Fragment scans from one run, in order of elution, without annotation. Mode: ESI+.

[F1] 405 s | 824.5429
m/z	824.5440	255.2329	595.3334	256.2367	820.5893
relative abundance	1.00	0.03	0.03	0.02	0.02

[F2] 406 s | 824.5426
m/z	824.5430	255.2321	256.2351	595.3285	820.5918	257.2389	821.6004
relative abundance	1.00	0.03	0.03	0.02	0.02	0.01	0.01

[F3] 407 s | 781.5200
m/z	779.5133	781.5195
relative abundance	1.00	0.11

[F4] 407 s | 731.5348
m/z	255.2327	731.5340	256.2369	713.5052	133.0863	89.0603	714.5076	177.1125	257.2390	507.2796
relative abundance	1.00	0.28	0.18	0.11	0.07	0.05	0.03	0.03	0.02	0.02

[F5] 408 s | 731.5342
m/z	255.2328	256.2360	731.5339	133.0871	89.0598	713.5042	714.5102	507.2812
relative abundance	1.00	0.15	0.15	0.07	0.05	0.05	0.03	0.02

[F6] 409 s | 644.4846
m/z	255.2325	642.4794	256.2360	625.4518	133.0864	89.0602	626.4589	644.4863	419.2259	257.2383
relative abundance	1.00	0.33	0.17	0.10	0.05	0.04	0.03	0.03	0.03	0.02

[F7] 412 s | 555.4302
m/z	255.2327	256.2358	537.3984	555.4288	538.4041	133.0867	89.0605
relative abundance	1.00	0.14	0.13	0.06	0.04	0.03	0.03

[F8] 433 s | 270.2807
m/z	270.2808	228.2366	224.9181	83.0836	187.1133	201.8891	229.2357	228.1252
relative abundance	1.00	0.16	0.05	0.04	0.03	0.03	0.03	0.03

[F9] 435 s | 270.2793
m/z	270.2815	228.2336	229.2332	84.0847	242.2526	102.0938	205.0854	267.2646	268.3183
relative abundance	1.00	0.72	0.26	0.10	0.09	0.07	0.06	0.05	0.05

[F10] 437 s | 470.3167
m/z	283.2635	284.2660	239.2363	133.0853	470.3169	89.0591	85.1015	123.1179	83.0868	95.0864	421.2464	349.3130	289.1611	137.1387	177.1186	99.1204	340.4020	210.1132	208.1248	456.2971	111.1151	254.1474
relative abundance	1.00	0.21	0.12	0.11	0.09	0.09	0.05	0.04	0.04	0.04	0.04	0.03	0.03	0.03	0.03	0.03	0.03	0.03	0.03	0.03	0.02	0.02

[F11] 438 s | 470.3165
m/z	283.2635	284.2676	89.0601	133.0871	470.3159	239.2360	123.1182	95.0857	285.2807	210.1174	177.1119	109.1024	351.2545	85.1015	97.1020	196.0996	83.0863	187.0106	283.1247	87.0444	377.2181
relative abundance	1.00	0.28	0.18	0.09	0.09	0.06	0.05	0.03	0.03	0.03	0.03	0.03	0.03	0.02	0.02	0.02	0.02	0.02	0.02	0.02	0.02

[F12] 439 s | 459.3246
m/z	283.2649	133.0850	89.0596	284.2668	177.1135	239.2373	131.0703	137.1331	310.3100	155.0992	441.2841	340.7261	200.1791	285.2722	175.0982	283.1664
relative abundance	1.00	0.28	0.26	0.18	0.07	0.05	0.04	0.03	0.03	0.03	0.02	0.02	0.02	0.02	0.02	0.02

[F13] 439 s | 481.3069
m/z	481.3076	283.2626	133.0855	89.0602	284.2682	479.3351	227.2074	177.1129	87.0461	221.1336	80.0521	231.1030	81.0739	173.1390	199.1626	474.0260	213.0544	478.8440	393.2511	181.1548	120.0799	177.1633
relative abundance	1.00	0.54	0.13	0.13	0.11	0.10	0.04	0.04	0.04	0.04	0.03	0.03	0.03	0.03	0.03	0.03	0.02	0.02	0.02	0.02	0.02	0.02

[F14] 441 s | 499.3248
m/z	499.3246	497.3471	133.0851	497.2748	261.2623	381.2998	262.2515	121.0984	102.0691	177.1120	321.2819	331.7293	337.0611	461.7784	166.0896	199.1290	97.0658	124.1195	255.2317	469.3684	441.3292	308.7241
relative abundance	1.00	0.10	0.09	0.05	0.04	0.04	0.04	0.03	0.03	0.03	0.03	0.03	0.03	0.03	0.03	0.02	0.02	0.02	0.02	0.02	0.02	0.02

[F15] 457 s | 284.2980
m/z	284.2976	265.2536	153.1311	108.0890	205.2031	154.1308	191.1788	111.0795	182.1593	139.1100	101.0609	193.8879	185.1539	86.0280	116.0781	81.0735	107.0676	137.9539	149.1261	217.8587	247.2435	268.2659
relative abundance	1.00	0.16	0.10	0.10	0.10	0.09	0.09	0.08	0.08	0.08	0.07	0.07	0.07	0.07	0.07	0.06	0.06	0.06	0.06	0.06	0.05	0.05

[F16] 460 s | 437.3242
m/z	437.3238	98.9837	177.1223	435.3086	229.0130	124.0798	272.0510	434.2898	101.0604	375.2887	146.9744	149.0959	284.2895	328.9721	275.1915	377.2726	421.3048	119.0868	318.1667	113.0559	284.2594	358.0517
relative abundance	1.00	0.18	0.01	0.01	0.01	0.01	0.01	0.01	0.01	0.01	0.01	0.01	0.01	0.01	0.01	0.01	0.01	0.01	0.01	0.01	0.01	0.01

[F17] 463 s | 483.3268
m/z	483.3279	481.3472	480.5595	86.0610	464.4014	481.5570	89.0586	283.1624	450.4464	481.2783	134.1079	464.2995	411.1804	481.1726	138.1344	168.1093	254.1415	133.1012	359.9503	465.2868	304.9520	443.3321
relative abundance	1.00	0.87	0.11	0.06	0.06	0.06	0.06	0.05	0.05	0.05	0.05	0.05	0.04	0.04	0.04	0.04	0.04	0.04	0.04	0.04	0.04	0.04

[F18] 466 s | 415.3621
m/z	151.0767	191.1082	152.0820	173.1099	233.1542	205.1154	83.0848	161.0618	163.0840	219.1382	231.1395	135.0840	199.0853	310.2792	353.3239	216.1764	298.2424	123.0838	154.1168	165.0913	164.0824	303.0082
relative abundance	1.00	0.23	0.14	0.09	0.09	0.08	0.08	0.07	0.06	0.06	0.06	0.06	0.06	0.05	0.05	0.05	0.05	0.04	0.04	0.04	0.04	0.04

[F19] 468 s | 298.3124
m/z	256.2671	298.3122	257.2686	296.7784	137.1340	165.1500	75.0576	223.1944	276.2646	84.0889	296.2807	243.1917	256.8537	259.2489
relative abundance	1.00	0.99	0.35	0.10	0.09	0.09	0.08	0.07	0.07	0.06	0.06	0.06	0.05	0.04

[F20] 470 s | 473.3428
m/z	311.2956	312.2958	89.0584	133.0869	177.1152	117.0923	267.2698	178.1108	313.3006	471.3339	134.0876	137.1375	124.0822	171.1363	87.0441	98.9835	175.1360	470.3512	143.1072	173.1622	221.1385	97.0972
relative abundance	1.00	0.23	0.19	0.15	0.13	0.13	0.05	0.05	0.04	0.04	0.03	0.03	0.03	0.03	0.03	0.03	0.03	0.02	0.02	0.02	0.02	0.02

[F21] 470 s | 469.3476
m/z	311.2945	469.3499	466.5400	89.0610	467.5372	467.3359	133.0847	467.2891	349.2979	240.1602	312.2958	221.1362	194.0601	186.1133	221.1876	241.1194	459.7259	466.3077	97.1028	98.1079	177.1783	99.0850
relative abundance	1.00	0.82	0.51	0.49	0.37	0.29	0.25	0.14	0.14	0.13	0.13	0.12	0.11	0.11	0.10	0.09	0.09	0.09	0.09	0.09	0.09	0.08

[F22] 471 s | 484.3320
m/z	311.2947	312.2989	166.0929	133.0877	89.0594	267.2688	109.1001	351.2041	97.1000	421.2462	117.0899	268.2672	481.3587	232.1331	185.1320	481.2582	175.1315	177.1074	221.1361	95.0825	346.9612
relative abundance	1.00	0.28	0.10	0.10	0.09	0.05	0.04	0.04	0.03	0.03	0.03	0.03	0.03	0.03	0.03	0.03	0.02	0.02	0.02	0.02	0.02

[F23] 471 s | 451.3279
m/z	311.2959	133.0872	312.2995	89.0609	177.1145	171.1429	227.2022	98.9844	267.2779	184.1815	116.9627	136.0420	309.2055	433.3761	183.1784	146.0971	124.0803	221.1343	109.0988	164.1103	247.1318	239.1320
relative abundance	1.00	0.40	0.20	0.18	0.14	0.12	0.12	0.11	0.08	0.07	0.05	0.05	0.05	0.05	0.05	0.05	0.05	0.04	0.04	0.04	0.04	0.04

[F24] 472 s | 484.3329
m/z	311.2958	312.2975	267.2722	89.0593	482.3637	133.0867	177.1109	313.3041	268.2778	231.2068	481.3544	467.3322	351.1818	470.5731	87.0440	263.2551	334.1982	243.1609	469.3128	126.0215	210.1151	351.7009
relative abundance	1.00	0.31	0.15	0.14	0.06	0.05	0.05	0.05	0.04	0.03	0.03	0.03	0.03	0.03	0.02	0.02	0.02	0.02	0.02	0.02	0.02	0.02

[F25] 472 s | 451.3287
m/z	311.2968	312.2984	133.0850	177.1143	89.0598	95.0870	90.0619	98.9852	180.2296	155.1064	221.1347	171.1347	87.0449	109.0983	371.1701	124.0822	193.1958	175.0886	178.1139	81.0680	267.2685	85.1013
relative abundance	1.00	0.29	0.14	0.13	0.11	0.06	0.05	0.03	0.03	0.03	0.03	0.03	0.03	0.03	0.03	0.03	0.02	0.02	0.02	0.02	0.02	0.02

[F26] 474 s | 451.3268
m/z	311.2953	133.0870	89.0594	134.0895	177.1152	312.2939	183.1797	415.2501	375.2121	267.2660	307.2586	312.2298	107.0769	111.1220	213.9153	98.9848	313.3102	87.0513	102.0687	124.0830	123.1187	309.2913
relative abundance	1.00	0.22	0.14	0.08	0.07	0.07	0.07	0.06	0.05	0.05	0.05	0.05	0.04	0.04	0.04	0.04	0.03	0.03	0.03	0.03	0.03	0.03

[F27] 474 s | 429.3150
m/z	311.2962	133.0845	89.0606	312.2973	81.0700	227.1991	267.2700	177.1123	427.3048	156.1059	259.1667	409.3404	90.0649	171.1257	155.1016	283.2545	95.0764	314.3051	397.2396	141.1591	162.1365	87.0436
relative abundance	1.00	0.45	0.41	0.33	0.12	0.10	0.10	0.09	0.09	0.09	0.09	0.09	0.08	0.07	0.06	0.06	0.06	0.06	0.05	0.05	0.05	0.05

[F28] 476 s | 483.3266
m/z	483.3253	481.3574	125.1191	235.1432	439.7467	369.1921	480.5652	95.0824	349.2914	139.1474	288.0657	464.2707	481.5479	265.2534	273.1318	421.3260	465.2948
relative abundance	1.00	0.18	0.12	0.09	0.09	0.07	0.07	0.07	0.06	0.06	0.06	0.06	0.05	0.05	0.04	0.04	0.04

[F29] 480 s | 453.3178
m/z	453.3236	311.2928	155.0114	125.0430	410.2517	354.0520	98.9829	407.3549	179.1458	312.3047	409.3224	89.0508	421.1662	171.1334	313.2752	392.2640	139.1066
relative abundance	1.00	0.27	0.16	0.13	0.12	0.11	0.10	0.09	0.09	0.09	0.09	0.08	0.08	0.07	0.06	0.06	0.06

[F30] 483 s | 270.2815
m/z	270.2790	241.2029	230.2468	146.1024	236.9216	155.9747
relative abundance	1.00	0.06	0.05	0.04	0.04	0.03

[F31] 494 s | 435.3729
m/z	98.9834	116.9917	141.1309	133.0842	114.1354	164.9876	222.9815	265.2583	377.3124	130.0720	227.1735	217.1940	181.1490	197.0149	213.0009	184.1709	225.0232	433.2883	235.0994	85.1016	229.0080	415.3282
relative abundance	1.00	0.10	0.09	0.06	0.06	0.06	0.06	0.06	0.06	0.06	0.05	0.05	0.05	0.05	0.05	0.04	0.04	0.04	0.04	0.04	0.04	0.04

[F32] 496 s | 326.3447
m/z	326.3409	130.1199	95.0873	324.3337	250.9948	81.0698	103.0779	285.2606	295.1061	186.0705	286.3099	287.0874	296.1504	133.0847	268.1254
relative abundance	1.00	0.09	0.08	0.08	0.08	0.07	0.06	0.06	0.06	0.05	0.05	0.05	0.05	0.05	0.04

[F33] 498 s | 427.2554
m/z	109.1006	427.2523	127.1146	196.9774	213.0133	393.3752	214.9816	393.3458	165.0890	153.0908	163.1110	215.0139	266.0700	267.2706	178.9497	179.1135	242.1317	171.1429	408.3457	180.9783	277.0722	377.3190
relative abundance	1.00	0.47	0.38	0.19	0.17	0.16	0.11	0.08	0.07	0.06	0.06	0.06	0.06	0.06	0.06	0.06	0.06	0.06	0.06	0.05	0.05	0.05

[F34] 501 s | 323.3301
m/z	284.2956	285.3016	87.0471	154.1115	111.1100	321.2851	185.1328	283.2625	285.2567	287.2747
relative abundance	1.00	0.23	0.08	0.08	0.05	0.05	0.04	0.03	0.03	0.03

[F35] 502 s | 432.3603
m/z	191.1068	432.3587	98.9849	164.0841	165.0903	189.0894	135.0810	151.0768	152.0835	192.1111	83.0866	217.1240	177.0834	109.1020	81.0719	173.0989	176.0799	430.3779	430.2905	415.3598	155.0962	175.0820
relative abundance	1.00	0.68	0.30	0.28	0.16	0.16	0.15	0.14	0.10	0.09	0.07	0.07	0.07	0.07	0.06	0.04	0.04	0.04	0.04	0.03	0.03	0.03

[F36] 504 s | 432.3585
m/z	191.1068	432.3587	98.9833	151.0727	414.3440	192.1071	164.0856	165.0896	135.0776	430.4364	189.0908	429.3279	95.0833	302.2547	403.3199	176.0869	193.1206	93.0710	109.1019	133.0602	202.1035	81.0670
relative abundance	1.00	0.73	0.55	0.26	0.14	0.12	0.10	0.09	0.07	0.07	0.06	0.06	0.05	0.05	0.05	0.05	0.05	0.05	0.05	0.05	0.05	0.05

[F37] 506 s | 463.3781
m/z	463.3811	139.0777	445.3589	311.2946	223.0727	301.2962	127.0768	269.1835	176.1514	199.1647	297.0551	177.1094	425.3415	135.0807	137.0590	213.1250	227.1906	288.9716	355.0780	194.1214	247.2413	341.2879
relative abundance	1.00	0.32	0.32	0.27	0.21	0.17	0.16	0.16	0.16	0.16	0.16	0.15	0.15	0.14	0.14	0.14	0.14	0.14	0.14	0.13	0.13	0.13

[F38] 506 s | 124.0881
m/z	124.0865	83.0553
relative abundance	1.00	0.05

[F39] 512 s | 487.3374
m/z	375.2080	487.3391	263.0815	319.1486	431.2711	187.0525	376.2104	320.1506	432.2800	135.0665	485.3620	311.2858	97.1007	243.1158	86.9690	265.0858	122.0547	125.0637	409.3484	152.1489	430.0932	484.4040
relative abundance	1.00	0.57	0.50	0.48	0.36	0.23	0.18	0.15	0.15	0.10	0.10	0.09	0.07	0.07	0.07	0.07	0.06	0.06	0.06	0.06	0.06	0.06

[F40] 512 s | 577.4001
m/z	227.2014	117.0904	559.4730	86.0601	575.3829	291.2202	144.1013	160.1181	279.1828	175.1330	321.2936	233.1734	261.2242	575.4327	117.0564	228.2024	202.1406	280.2454	344.1260	267.1599	123.1156	261.2600
relative abundance	1.00	0.39	0.38	0.36	0.33	0.25	0.19	0.18	0.17	0.16	0.15	0.15	0.15	0.14	0.13	0.13	0.13	0.13	0.12	0.12	0.11	0.11

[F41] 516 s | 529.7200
m/z	117.0911	175.1342	339.3243	233.1763	99.0799	527.3859	227.2004	108.0869	146.1125	407.2964	349.2639	283.2599	166.1269	151.1423	253.1923	224.9462	119.0960	262.1533	299.2590	125.1334	255.2332	479.4123
relative abundance	1.00	0.45	0.40	0.26	0.19	0.19	0.14	0.12	0.11	0.11	0.09	0.08	0.07	0.06	0.06	0.06	0.06	0.06	0.06	0.05	0.05	0.05

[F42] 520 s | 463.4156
m/z	463.4118	141.1311	339.3231	219.1773	227.1989	188.0923	225.0430	297.0793	447.4274	123.1213	223.0623	271.2498	183.2072	399.4032	287.0460	461.3965	249.1614	339.2805	163.1503	409.2704	142.1234	192.1129
relative abundance	1.00	0.74	0.53	0.25	0.24	0.21	0.21	0.18	0.18	0.17	0.17	0.16	0.15	0.15	0.15	0.15	0.14	0.14	0.13	0.13	0.13	0.13

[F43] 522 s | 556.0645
m/z	553.4078	554.4171	117.0928	244.1592	175.1346	188.1395	81.0319	227.1975	195.1528	378.2848	85.1025	121.0993	139.0754	186.0999	186.1293	255.2293	514.3787	215.0560	228.2032	262.1990	264.2726	297.2743
relative abundance	1.00	0.42	0.16	0.11	0.10	0.08	0.07	0.07	0.06	0.06	0.06	0.05	0.05	0.05	0.05	0.05	0.05	0.04	0.04	0.04	0.04	0.04

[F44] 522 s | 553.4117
m/z	553.4054	227.2021	175.1349	117.0931	176.1395	371.2348	87.0422	99.0830	551.3563	550.6202	256.2336	134.0768	157.1072	250.0402	118.0957	317.2233	138.1375	551.5297	341.3082	447.3860	353.3435	551.6293
relative abundance	1.00	0.17	0.14	0.11	0.10	0.10	0.09	0.08	0.07	0.07	0.06	0.05	0.05	0.05	0.05	0.05	0.05	0.05	0.05	0.05	0.04	0.04

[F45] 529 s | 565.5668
m/z	565.5705	310.3138	282.2788	299.3056	281.2934	283.2814	311.3135	309.3292	327.3408	186.1223	117.0908	175.1311	300.3110	101.0598	233.1736	327.2928	328.3412	563.4825	178.1237	227.2016	302.7106	550.5386
relative abundance	1.00	0.88	0.69	0.18	0.17	0.17	0.16	0.14	0.13	0.10	0.09	0.09	0.08	0.08	0.07	0.06	0.06	0.06	0.05	0.04	0.04	0.04

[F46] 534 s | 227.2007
m/z	227.2044	208.1728	95.0845	123.1201	137.9628	184.2050	184.0882
relative abundance	1.00	0.15	0.11	0.10	0.07	0.06	0.06

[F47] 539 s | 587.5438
m/z	587.5457	585.3951	585.4785	117.0881	87.0453	233.1746	227.1990	307.3116	89.0628	584.4601	563.3773	175.1294	469.3882	302.2072	204.1530	367.3584	323.2743	118.0851	79.0642	300.2011	100.0831	173.1196
relative abundance	1.00	0.33	0.33	0.25	0.18	0.14	0.13	0.12	0.11	0.11	0.11	0.10	0.10	0.09	0.09	0.09	0.09	0.09	0.08	0.08	0.08	0.08

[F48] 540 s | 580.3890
m/z	580.3912	255.2354	227.2020	282.2799	578.4166	117.0930	175.1343	310.3166	244.1630	296.2710	341.3194	577.8918	405.3940	323.2257	186.1235	243.0798	302.2178	554.8879	227.1286	384.3734	214.1654	264.2620
relative abundance	1.00	0.40	0.27	0.25	0.23	0.23	0.21	0.18	0.17	0.16	0.16	0.13	0.13	0.12	0.12	0.12	0.11	0.11	0.10	0.10	0.10	0.10

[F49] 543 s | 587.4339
m/z	175.1325	117.0919	146.1121	99.0798	233.1786	115.0763	81.0713	133.0897	585.3979	309.2013	177.8005	287.9482	349.2383	234.1798	569.2684	186.1290	334.2570	278.0341	269.1191	532.2426	157.0998	215.1605
relative abundance	1.00	0.76	0.34	0.29	0.28	0.25	0.18	0.17	0.17	0.12	0.12	0.10	0.10	0.10	0.10	0.09	0.09	0.09	0.08	0.08	0.07	0.07

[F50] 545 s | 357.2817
m/z	357.2773	135.1173	221.1500	338.3332	129.0721	340.3555	355.2697	209.1547	275.2006	91.0545	181.1014	177.1625	133.0985	144.0869	291.2313	341.3495	145.1032	175.1488	223.1720	261.1809	225.1688	88.0762
relative abundance	1.00	0.18	0.15	0.15	0.12	0.12	0.11	0.10	0.10	0.09	0.09	0.09	0.08	0.08	0.08	0.08	0.08	0.08	0.07	0.07	0.07	0.07

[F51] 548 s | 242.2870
m/z	242.2854	85.1014	143.0643	223.1659	199.2264	240.2781	206.1996
relative abundance	1.00	0.13	0.05	0.04	0.04	0.03	0.03

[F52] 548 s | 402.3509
m/z	402.3504	177.0920	137.0597	138.0681	178.0952	136.0495	163.0757	150.0688	191.1095	97.1004	121.0632	83.0882	400.2625	84.0459	139.0766	205.1223	320.2710	232.0152	276.2068	400.3402	137.8710	191.1447
relative abundance	1.00	0.18	0.17	0.09	0.06	0.05	0.05	0.04	0.04	0.03	0.03	0.02	0.02	0.02	0.01	0.01	0.01	0.01	0.01	0.01	0.01	0.01

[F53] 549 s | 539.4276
m/z	539.4276	282.2837	537.5382	283.2810	536.5828	299.3104	87.0450	501.4682	311.3017	537.5826	281.2895	355.0745	536.3928	284.2967	478.3103	199.1862	504.4713	85.1023	89.0619	283.1688	95.0833	263.2253
relative abundance	1.00	0.58	0.32	0.31	0.30	0.26	0.23	0.21	0.20	0.14	0.13	0.12	0.11	0.10	0.10	0.09	0.09	0.09	0.09	0.08	0.08	0.08

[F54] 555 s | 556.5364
m/z	556.5298	554.4318	538.5175	124.0852	270.2771	520.5078	280.2678	135.1174	539.5343	539.4967	507.5185	133.1048	203.1271	233.1799	277.2253	117.0534	145.0857	96.0869	99.1182	134.0899	227.2011	377.3662
relative abundance	1.00	0.63	0.33	0.27	0.22	0.22	0.18	0.14	0.13	0.11	0.10	0.10	0.10	0.10	0.10	0.09	0.09	0.09	0.09	0.09	0.09	0.09

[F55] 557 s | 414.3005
m/z	414.3042	339.2739	201.1633	133.1022	196.1262	215.1911	151.0339	254.2057	411.8952	175.1325	136.1192	266.1761	318.2100	279.2192	388.2826	171.0772	197.1373	219.1733	250.1370	147.1189	202.9829	109.1033
relative abundance	1.00	0.19	0.13	0.12	0.10	0.10	0.10	0.10	0.09	0.09	0.09	0.09	0.09	0.08	0.08	0.08	0.08	0.08	0.08	0.07	0.07	0.07

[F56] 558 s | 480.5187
m/z	480.5155	98.9864	253.2522	203.1276	87.0419	444.3675	123.1147	116.9937	226.2232	336.1980	203.1069	321.2690	435.3782	466.3879	123.0782	376.3022
relative abundance	1.00	0.31	0.08	0.08	0.06	0.06	0.06	0.06	0.06	0.05	0.05	0.05	0.05	0.04	0.04	0.04

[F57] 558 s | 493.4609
m/z	98.9842	435.3659	149.1362	267.1723	109.0946	478.4925	255.2302	411.2718	419.3943	155.0100	247.2012	236.2426	263.2442	95.0850	455.4233	421.0834	491.3272	163.1521	169.1981	157.1207	167.1887	254.2463
relative abundance	1.00	0.20	0.19	0.18	0.18	0.14	0.13	0.12	0.11	0.11	0.10	0.10	0.09	0.09	0.09	0.08	0.08	0.08	0.08	0.07	0.07	0.07

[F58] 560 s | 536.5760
m/z	536.5825	282.2805	518.4921	264.2625	284.2957	283.2853	519.4940	299.3077	255.2249	224.2357	281.2902	100.0742	236.2382	252.2820	285.2959	198.9048	265.2776	364.1823	386.3663	372.1062	435.3611	355.0732
relative abundance	1.00	0.46	0.24	0.22	0.14	0.14	0.12	0.10	0.08	0.07	0.07	0.07	0.07	0.06	0.05	0.05	0.05	0.04	0.04	0.04	0.04	0.04

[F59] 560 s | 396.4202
m/z	396.4230	172.1705	394.2067	200.2013	242.2821	199.2249	358.0009	394.3339	161.1341	195.1169	377.1874	175.1503	123.0792	228.2271	147.1208	377.2711	289.2562	327.2739	355.3417	230.2413
relative abundance	1.00	0.10	0.08	0.08	0.05	0.05	0.05	0.04	0.04	0.04	0.04	0.04	0.03	0.03	0.03	0.03	0.03	0.03	0.03	0.02

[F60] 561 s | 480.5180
m/z	480.5161	98.9844	87.0462	203.1292	183.1467	435.3629	175.0825	213.1440	83.0856	212.2413	228.2281	246.2303	267.1745	113.0592	242.1762	311.2567	124.9370	417.4090	268.1751	478.3647	256.2703	437.3532
relative abundance	1.00	0.24	0.05	0.05	0.04	0.04	0.04	0.03	0.03	0.03	0.03	0.03	0.03	0.03	0.03	0.03	0.03	0.03	0.03	0.03	0.03	0.02

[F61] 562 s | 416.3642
m/z	151.0765	416.3647	191.1092	152.0819	150.0674	177.0924	164.0827	163.0777	205.1221	149.0965	136.0804	177.1275	119.0883	414.3002	161.0633	97.1005	123.0802	151.1493	132.0930	149.0214	121.0682	149.1465
relative abundance	1.00	0.98	0.33	0.23	0.15	0.13	0.08	0.08	0.08	0.07	0.07	0.06	0.06	0.05	0.05	0.05	0.05	0.05	0.05	0.04	0.04	0.04

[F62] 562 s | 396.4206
m/z	396.4222	172.1705	251.1357	284.2250	394.2029	188.0663	285.2922	109.0648	239.1440	271.1188	345.3571
relative abundance	1.00	0.16	0.07	0.05	0.05	0.04	0.04	0.03	0.03	0.03	0.03

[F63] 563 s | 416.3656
m/z	416.3647	151.0754	191.1069	152.0814	150.0671	177.0898	192.1086	205.1194	123.0806	176.0838	149.0976	414.3064	135.0805	163.0745	187.1168	122.0708	219.1391	206.1299	113.1338	137.0624	159.0792	83.0864
relative abundance	1.00	0.76	0.16	0.11	0.09	0.07	0.06	0.05	0.04	0.03	0.03	0.03	0.03	0.02	0.02	0.02	0.02	0.02	0.02	0.02	0.02	0.02

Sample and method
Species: Homo sapiens
MS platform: maXis impact HD
Method: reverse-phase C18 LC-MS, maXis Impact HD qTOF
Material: stool (fecal swab)
Extract: 90% ethanol-water
Title: American Gut Phase 1 - Metabolomics
